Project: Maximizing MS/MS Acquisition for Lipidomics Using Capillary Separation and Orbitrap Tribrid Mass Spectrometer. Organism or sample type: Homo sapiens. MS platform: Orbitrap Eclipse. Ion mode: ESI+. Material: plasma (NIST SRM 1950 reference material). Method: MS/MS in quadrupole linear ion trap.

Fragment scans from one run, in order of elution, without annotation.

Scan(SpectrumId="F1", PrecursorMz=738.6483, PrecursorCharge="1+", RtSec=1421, peak_list={81.0450: 3, 91.0230: 2, 95.0820: 2, 119.0701: 2, 131.0380: 2, 133.0590: 2, 159.0190: 3, 183.9931: 100, 185.0220: 2, 313.3181: 26, 555.5471: 11, 597.5900: 57, 679.5470: 9, 720.6870: 3})

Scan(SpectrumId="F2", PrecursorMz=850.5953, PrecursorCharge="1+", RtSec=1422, peak_list={86.1150: 6, 124.9230: 3, 146.9300: 2, 184.0450: 100, 185.0600: 17, 186.0950: 7, 283.0060: 17, 575.4910: 3, 592.4600: 2, 669.5640: 5})

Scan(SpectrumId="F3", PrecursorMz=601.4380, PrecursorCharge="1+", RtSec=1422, peak_list={67.0521: 32, 81.1100: 53, 83.0490: 26, 95.0880: 54, 109.1201: 25, 291.1790: 24, 292.0960: 45, 314.1560: 17, 347.1860: 74, 348.1931: 100, 403.3611: 19, 404.3701: 28, 442.2101: 33, 546.4780: 28})

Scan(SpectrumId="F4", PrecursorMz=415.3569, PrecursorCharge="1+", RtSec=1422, peak_list={57.0000: 6, 71.0861: 7, 111.1070: 6, 120.0881: 100, 128.9821: 9, 135.1340: 5, 151.0771: 37, 152.0811: 14, 177.1250: 9, 177.8900: 7, 191.0370: 12, 192.0300: 6, 205.0880: 7, 360.2470: 5})

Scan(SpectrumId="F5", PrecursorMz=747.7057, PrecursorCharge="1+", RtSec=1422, peak_list={86.0971: 5, 184.0681: 100, 185.0520: 23, 186.0480: 15})

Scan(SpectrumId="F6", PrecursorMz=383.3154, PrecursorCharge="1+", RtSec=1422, peak_list={56.9540: 52, 66.9480: 16, 71.0731: 43, 81.0320: 32, 83.0990: 17, 85.0440: 46, 95.0790: 62, 97.0630: 30, 109.1080: 25, 111.0711: 15, 123.0810: 20, 196.8941: 18, 327.1501: 100, 365.1880: 13})

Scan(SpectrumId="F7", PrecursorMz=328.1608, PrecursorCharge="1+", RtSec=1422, peak_list={57.0150: 19, 69.0030: 6, 71.0070: 5, 85.0911: 10, 91.0991: 7, 95.0181: 8, 99.0100: 23, 154.0140: 7, 221.0571: 86, 224.9691: 39, 232.9921: 6, 233.9550: 9, 238.9790: 100, 311.1290: 5})

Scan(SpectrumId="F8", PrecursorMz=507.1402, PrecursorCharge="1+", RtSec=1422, peak_list={123.0030: 87, 124.0031: 29, 183.9970: 100, 243.9951: 12, 284.7080: 11, 353.7421: 16, 381.8460: 19, 382.3260: 9, 412.1351: 24, 424.0260: 10, 452.2870: 19, 452.7551: 11, 462.1981: 12, 490.4250: 29})

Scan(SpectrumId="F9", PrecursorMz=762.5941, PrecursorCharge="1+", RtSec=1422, peak_list={86.0400: 3, 95.1060: 2, 184.0880: 32, 185.0611: 5, 186.0140: 4, 273.2891: 3, 570.6350: 5, 571.5651: 32, 572.6151: 25, 573.6061: 100, 579.4911: 2, 621.5460: 6, 703.5320: 4})

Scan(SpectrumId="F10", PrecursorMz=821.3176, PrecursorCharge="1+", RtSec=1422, peak_list={69.9960: 2, 71.0120: 3, 81.0351: 2, 84.0421: 2, 86.0881: 52, 86.9990: 13, 97.1201: 3, 112.0580: 2, 130.0000: 6, 184.0571: 100, 185.0100: 2, 545.9760: 3, 639.5420: 2})

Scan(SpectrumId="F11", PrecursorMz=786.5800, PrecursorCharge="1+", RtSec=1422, peak_list={86.0761: 7, 184.0531: 100, 185.0700: 17, 186.0560: 13, 187.0920: 3, 199.0011: 8})

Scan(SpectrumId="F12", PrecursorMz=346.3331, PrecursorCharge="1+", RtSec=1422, peak_list={54.9621: 48, 56.9510: 89, 67.0281: 67, 68.9700: 93, 81.0411: 90, 93.0390: 55, 95.1301: 90, 97.0741: 85, 99.0971: 36, 107.0571: 44, 109.0830: 45, 111.0490: 46, 121.0500: 100, 135.1801: 79})

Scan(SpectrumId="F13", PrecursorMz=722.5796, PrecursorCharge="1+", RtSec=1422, peak_list={86.0670: 6, 184.0141: 100, 185.0890: 28, 186.0161: 22, 187.0910: 3, 581.5170: 3, 722.5820: 4})

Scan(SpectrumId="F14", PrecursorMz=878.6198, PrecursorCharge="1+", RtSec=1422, peak_list={85.9770: 17, 104.0870: 17, 184.1140: 59, 264.0330: 25, 306.0530: 100, 313.2831: 10, 518.5601: 44, 520.4711: 15, 536.4841: 32, 601.4531: 56, 601.7690: 9, 609.5781: 18, 695.4611: 13, 733.6240: 14})

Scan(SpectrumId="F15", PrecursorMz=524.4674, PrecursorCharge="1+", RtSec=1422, peak_list={86.0890: 7, 104.0950: 70, 184.0690: 100, 311.2690: 5, 368.3571: 50, 394.4190: 2, 506.4240: 16})

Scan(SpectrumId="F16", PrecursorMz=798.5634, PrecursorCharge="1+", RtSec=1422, peak_list={183.9610: 100, 185.1581: 7, 186.0850: 6, 228.9320: 8, 266.8820: 3, 284.9700: 19, 294.9950: 3, 299.2950: 13, 346.3011: 8, 453.1210: 7, 509.0960: 5, 570.5920: 17, 644.6070: 6, 798.5540: 4})

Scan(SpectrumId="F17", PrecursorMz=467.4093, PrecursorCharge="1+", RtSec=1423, peak_list={56.9600: 28, 67.0231: 9, 68.9621: 9, 71.0100: 21, 80.9900: 16, 83.0420: 15, 85.0720: 24, 97.0421: 6, 109.0610: 26, 123.1400: 14, 183.1160: 18, 211.1840: 19, 369.3560: 10, 467.4030: 100})

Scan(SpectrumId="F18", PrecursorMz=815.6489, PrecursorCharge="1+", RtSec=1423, peak_list={86.0620: 5, 95.0050: 2, 125.0550: 3, 183.7840: 3, 184.1250: 100, 185.0070: 10, 272.3081: 3, 570.6970: 49})

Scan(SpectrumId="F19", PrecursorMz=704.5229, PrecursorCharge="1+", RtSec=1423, peak_list={81.0140: 14, 95.1010: 20, 99.0250: 11, 109.0761: 10, 136.9600: 8, 154.9500: 60, 183.9971: 100, 185.0291: 11, 211.1001: 39, 225.1171: 8, 272.1990: 10, 361.2170: 28, 379.1730: 8, 408.1561: 8})

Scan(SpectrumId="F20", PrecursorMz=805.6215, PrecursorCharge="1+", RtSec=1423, peak_list={86.0891: 23, 87.0670: 4, 125.0130: 2, 146.9980: 18, 184.0650: 100, 185.0710: 7, 600.6541: 12, 621.4730: 6, 622.5230: 45, 746.5831: 16})

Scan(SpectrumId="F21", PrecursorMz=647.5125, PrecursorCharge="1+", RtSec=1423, peak_list={68.9600: 4, 91.0550: 5, 184.0630: 100, 250.2270: 47, 280.2241: 18, 348.0921: 4, 458.3040: 4, 488.5280: 93, 535.3700: 4, 586.9141: 4, 591.3980: 8, 611.7660: 5, 629.6010: 8, 647.5210: 66})

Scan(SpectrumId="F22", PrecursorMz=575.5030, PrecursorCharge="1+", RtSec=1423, peak_list={66.9670: 26, 71.0970: 49, 81.0021: 79, 85.0451: 29, 93.0111: 29, 95.0630: 100, 107.1081: 21, 109.0701: 69, 121.0991: 23, 123.1610: 44, 133.0651: 23, 163.0300: 22, 239.2230: 34, 314.3711: 24})

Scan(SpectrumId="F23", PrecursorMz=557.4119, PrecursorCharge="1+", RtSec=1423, peak_list={89.0060: 3, 133.0920: 3, 229.8381: 3, 230.8910: 3, 363.0090: 2, 389.1580: 8, 389.4650: 4, 418.9001: 4, 419.3361: 35, 445.3181: 100, 475.3630: 32, 501.0280: 3, 501.3990: 73, 539.3570: 3})

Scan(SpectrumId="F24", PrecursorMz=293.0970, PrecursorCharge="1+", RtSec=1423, peak_list={56.8931: 9, 58.9410: 8, 70.9271: 7, 83.0690: 5, 95.0151: 13, 101.0680: 56, 123.0130: 100, 148.9860: 33, 153.0921: 5, 163.1180: 6, 164.9870: 5, 197.1460: 10, 237.1650: 6, 275.0721: 8})

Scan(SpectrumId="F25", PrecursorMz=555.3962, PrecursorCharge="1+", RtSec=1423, peak_list={97.0050: 2, 119.1241: 3, 300.0770: 3, 387.0310: 11, 387.3880: 5, 443.3010: 74, 499.4041: 100, 502.3540: 3, 537.5940: 3})

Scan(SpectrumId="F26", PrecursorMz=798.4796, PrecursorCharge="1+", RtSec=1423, peak_list={86.0570: 5, 184.0220: 100, 184.9960: 9, 186.0870: 7, 228.9400: 12, 266.8751: 5, 285.0081: 15, 299.2980: 18, 303.0421: 4, 346.2650: 9, 453.1790: 8, 509.2800: 5, 570.6350: 19, 644.4540: 11})

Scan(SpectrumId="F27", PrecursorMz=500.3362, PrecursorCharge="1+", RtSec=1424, peak_list={74.0670: 14, 86.1120: 15, 98.9770: 3, 121.1281: 3, 125.1010: 3, 137.0480: 4, 154.9250: 19, 163.0270: 3, 181.0190: 4, 211.0290: 3, 272.3340: 7, 346.3300: 100, 444.2520: 9, 482.3160: 13})

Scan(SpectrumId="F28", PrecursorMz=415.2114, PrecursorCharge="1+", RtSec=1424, peak_list={56.9550: 3, 90.9790: 4, 119.1490: 100, 120.1100: 59, 151.0650: 22, 152.0461: 8, 176.9650: 4, 177.9700: 4, 191.0470: 7, 192.0130: 5, 206.1410: 4, 255.1681: 3, 345.9220: 6, 360.1811: 5})

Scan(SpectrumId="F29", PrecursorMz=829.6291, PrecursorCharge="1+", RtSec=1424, peak_list={86.0610: 10, 88.0400: 37, 124.9441: 2, 146.9730: 4, 184.0681: 100, 185.0421: 6, 570.6290: 28, 645.5260: 4, 646.4550: 23, 770.4581: 5, 829.6201: 4})

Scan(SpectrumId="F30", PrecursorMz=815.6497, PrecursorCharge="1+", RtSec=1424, peak_list={74.0561: 14, 86.0481: 7, 124.9791: 3, 146.9940: 3, 184.0590: 100, 570.5891: 2, 571.7320: 4, 633.5541: 15, 757.5071: 4})

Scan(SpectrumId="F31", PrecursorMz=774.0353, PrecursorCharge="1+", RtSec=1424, peak_list={183.9710: 100, 355.0070: 14, 384.9870: 14, 426.8430: 34, 441.7821: 11, 468.8320: 31, 510.9130: 37, 514.8320: 20, 542.8600: 13, 552.9540: 11, 578.9830: 13, 591.8431: 12, 606.1840: 13, 715.9490: 17})

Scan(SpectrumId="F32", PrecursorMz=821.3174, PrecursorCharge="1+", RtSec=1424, peak_list={69.9920: 3, 71.0010: 4, 84.0150: 2, 85.1000: 3, 86.0240: 38, 87.0120: 12, 87.9820: 3, 104.0720: 3, 125.0281: 3, 130.0950: 6, 183.9880: 100, 185.0250: 13, 490.0821: 2, 640.5900: 9})

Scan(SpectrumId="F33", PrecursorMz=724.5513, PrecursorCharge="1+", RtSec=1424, peak_list={81.0270: 3, 86.0291: 5, 95.0870: 4, 125.0061: 2, 154.9430: 8, 184.1261: 100, 210.9431: 2, 299.3040: 37, 346.3120: 79, 361.1960: 2, 459.2290: 3, 541.5530: 7, 665.5030: 5, 706.5870: 24})

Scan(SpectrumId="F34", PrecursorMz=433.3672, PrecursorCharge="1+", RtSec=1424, peak_list={56.9720: 24, 68.9950: 27, 71.0451: 55, 83.0511: 28, 85.0531: 48, 97.1150: 39, 111.0740: 36, 119.1391: 100, 120.1360: 54, 123.0930: 22, 135.0600: 37, 148.9971: 47, 151.0210: 34, 167.0280: 95})

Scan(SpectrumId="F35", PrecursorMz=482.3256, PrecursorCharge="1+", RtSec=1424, peak_list={86.0281: 7, 89.0230: 5, 98.9540: 4, 104.0751: 73, 133.1560: 5, 136.9830: 12, 154.9180: 22, 184.0430: 100, 193.0670: 4, 211.0320: 7, 272.3231: 4, 283.0581: 4, 346.3791: 32, 464.3320: 16})

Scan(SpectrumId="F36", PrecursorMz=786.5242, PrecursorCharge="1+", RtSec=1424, peak_list={86.0611: 7, 125.0001: 2, 184.0271: 100, 185.0960: 13, 186.0660: 11, 187.0310: 2, 199.0050: 7, 265.2231: 4})

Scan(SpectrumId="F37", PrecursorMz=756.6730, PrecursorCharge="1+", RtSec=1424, peak_list={125.8410: 8, 183.0380: 5, 183.8870: 100, 478.4081: 3, 496.3990: 7, 500.3581: 3, 573.5950: 2})

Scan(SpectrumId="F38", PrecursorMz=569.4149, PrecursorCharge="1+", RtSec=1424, peak_list={79.1150: 16, 125.1620: 27, 135.1550: 100, 136.1741: 10, 149.1530: 42, 151.1920: 19, 153.1710: 19, 157.1451: 20, 163.1821: 16, 171.1931: 20, 253.3141: 62, 457.3830: 48, 513.4540: 45})

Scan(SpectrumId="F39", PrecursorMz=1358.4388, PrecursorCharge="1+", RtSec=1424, peak_list={518.6791: 34, 572.8950: 33, 573.6100: 43, 574.8530: 43, 590.7181: 39, 603.0251: 22, 615.0100: 29, 617.0510: 49, 634.0540: 28, 647.0450: 34, 661.8830: 33, 673.7850: 22, 674.0930: 100, 699.0341: 42})

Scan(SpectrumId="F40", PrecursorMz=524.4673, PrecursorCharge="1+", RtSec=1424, peak_list={81.0420: 4, 86.0840: 6, 102.0740: 4, 104.1050: 67, 105.1080: 21, 123.1610: 15, 184.0981: 100, 185.0650: 28, 312.2940: 9, 342.2570: 4, 368.3560: 34, 369.3770: 89, 469.2850: 5, 507.3710: 21})

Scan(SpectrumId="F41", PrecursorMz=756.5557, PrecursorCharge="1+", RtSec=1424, peak_list={86.9670: 7, 183.9180: 100, 478.3860: 4, 496.4110: 7, 500.3890: 3, 573.5640: 3})

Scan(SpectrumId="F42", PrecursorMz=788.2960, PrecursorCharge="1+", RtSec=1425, peak_list={81.0081: 8, 85.9900: 7, 95.1171: 13, 97.1340: 7, 109.0640: 9, 123.0800: 6, 184.0511: 100, 266.2910: 8, 267.3300: 51, 310.2891: 28, 490.0561: 7, 571.5621: 8, 605.5660: 7, 729.5231: 11})

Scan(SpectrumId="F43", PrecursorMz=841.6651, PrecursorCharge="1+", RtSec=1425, peak_list={83.1130: 6, 86.1200: 12, 100.0810: 58, 184.0721: 100, 185.0990: 9, 268.1790: 4, 511.4790: 2, 570.5450: 39, 587.5420: 2})

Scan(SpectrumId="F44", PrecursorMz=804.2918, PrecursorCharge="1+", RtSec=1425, peak_list={70.0150: 4, 81.0060: 4, 83.9930: 5, 85.9760: 66, 87.0070: 15, 95.0940: 4, 130.0210: 6, 146.9990: 21, 184.0600: 100, 185.0610: 9, 600.5640: 15, 621.6310: 6, 622.5790: 55, 746.5601: 19})

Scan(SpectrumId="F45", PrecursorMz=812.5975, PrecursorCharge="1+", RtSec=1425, peak_list={86.0690: 6, 124.9760: 2, 184.0551: 100, 185.1100: 35, 186.0280: 30, 187.1270: 5, 812.6010: 4})

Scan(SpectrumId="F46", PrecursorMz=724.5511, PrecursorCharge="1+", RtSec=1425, peak_list={86.0521: 6, 154.9711: 7, 183.7850: 4, 184.0950: 100, 184.9720: 18, 216.1651: 3, 225.1861: 4, 299.3070: 15, 300.3220: 18, 346.3290: 31, 347.3400: 49, 542.6090: 14, 666.4390: 5, 707.5471: 24})

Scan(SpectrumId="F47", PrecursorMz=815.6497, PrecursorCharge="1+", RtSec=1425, peak_list={74.0491: 7, 85.9891: 7, 124.8861: 3, 146.9431: 3, 184.0570: 100, 185.0800: 14, 571.5101: 2, 634.5150: 15, 758.5160: 4})

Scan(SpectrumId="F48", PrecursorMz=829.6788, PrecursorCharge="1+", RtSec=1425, peak_list={81.0611: 2, 86.0701: 20, 87.9761: 4, 147.0090: 31, 184.0410: 64, 185.0741: 2, 465.2910: 2, 570.5970: 13, 571.6801: 3, 625.6100: 20, 646.5830: 3, 647.5660: 100, 771.5820: 30})

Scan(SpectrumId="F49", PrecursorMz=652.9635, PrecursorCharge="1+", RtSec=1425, peak_list={385.7150: 31, 401.8040: 12, 427.8330: 24, 442.6980: 12, 469.8771: 38, 511.4871: 11, 511.8760: 70, 526.9531: 53, 543.8860: 12, 553.9930: 100, 580.9160: 16, 581.3391: 75, 585.8370: 12, 637.3201: 53})

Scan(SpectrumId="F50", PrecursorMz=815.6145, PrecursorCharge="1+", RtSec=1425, peak_list={74.0751: 100, 85.9950: 3, 184.0840: 60, 184.9610: 7, 225.2550: 3, 240.1670: 3, 570.5670: 42})

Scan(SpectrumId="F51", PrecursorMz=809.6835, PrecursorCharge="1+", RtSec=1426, peak_list={183.9130: 100, 185.9990: 7})

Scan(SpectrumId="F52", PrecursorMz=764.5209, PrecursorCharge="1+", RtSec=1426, peak_list={86.1180: 3, 95.1031: 2, 177.0081: 3, 184.0760: 61, 194.9810: 100, 339.3000: 3, 570.6320: 29, 592.5770: 14, 623.5770: 6})

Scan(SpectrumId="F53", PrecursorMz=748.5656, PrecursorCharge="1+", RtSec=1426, peak_list={124.9591: 2, 142.0450: 3, 184.0531: 100, 185.0540: 39, 186.0831: 37, 187.0880: 11, 439.1640: 4, 495.2230: 5, 495.5730: 3, 551.3110: 7, 607.4110: 3})

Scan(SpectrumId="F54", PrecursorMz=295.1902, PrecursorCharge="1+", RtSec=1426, peak_list={56.9821: 7, 72.9581: 21, 90.9881: 21, 221.0830: 3, 225.0760: 100, 227.0030: 15, 229.0340: 2, 249.0960: 3})

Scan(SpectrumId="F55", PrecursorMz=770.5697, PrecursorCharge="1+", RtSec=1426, peak_list={83.0550: 2, 97.0530: 3, 124.9740: 2, 146.9340: 6, 184.0500: 100, 185.0960: 24, 186.0450: 9, 239.0620: 3, 268.2910: 6, 490.0261: 10, 626.6150: 3, 648.5380: 12})

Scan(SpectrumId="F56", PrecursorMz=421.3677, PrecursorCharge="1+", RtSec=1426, peak_list={56.9701: 56, 71.0741: 76, 80.9670: 34, 83.0110: 34, 85.1200: 44, 95.0140: 38, 97.0421: 38, 133.0421: 26, 139.0990: 100, 149.0110: 53, 150.1171: 26, 171.1270: 50, 172.0800: 32, 403.3700: 31})

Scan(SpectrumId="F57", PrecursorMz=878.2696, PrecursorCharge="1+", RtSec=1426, peak_list={74.0090: 66, 184.1400: 100, 221.8981: 25, 252.2640: 24, 305.8780: 26, 402.1581: 23, 426.1320: 24, 518.5320: 87, 601.3380: 66, 601.7250: 26, 609.3680: 37, 660.4150: 28, 711.6040: 26, 761.8220: 25})

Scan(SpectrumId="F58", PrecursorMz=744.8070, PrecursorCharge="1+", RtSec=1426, peak_list={94.0620: 5, 94.9170: 5, 96.9390: 6, 104.9430: 47, 185.7890: 8, 225.2470: 5, 464.4131: 28, 482.3880: 76, 502.4300: 31, 520.3970: 7, 561.5240: 31, 570.6350: 15, 571.6260: 16, 572.6100: 100})

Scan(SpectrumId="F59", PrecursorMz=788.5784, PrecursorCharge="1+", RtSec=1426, peak_list={80.9940: 5, 86.0330: 6, 95.0890: 6, 109.0820: 5, 184.1001: 100, 185.1490: 7, 266.2730: 5, 267.2751: 72, 292.2300: 16, 310.3130: 20, 490.0770: 4, 571.5751: 8, 605.4840: 4, 729.4811: 8})

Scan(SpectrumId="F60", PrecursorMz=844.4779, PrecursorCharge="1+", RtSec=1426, peak_list={86.0650: 9, 102.0490: 4, 162.9690: 10, 184.1040: 16, 252.1900: 10, 264.2881: 100, 267.9210: 5, 282.1950: 10, 284.0000: 4, 502.5280: 8, 520.5900: 11, 661.4200: 9, 661.7661: 5, 785.6071: 23})
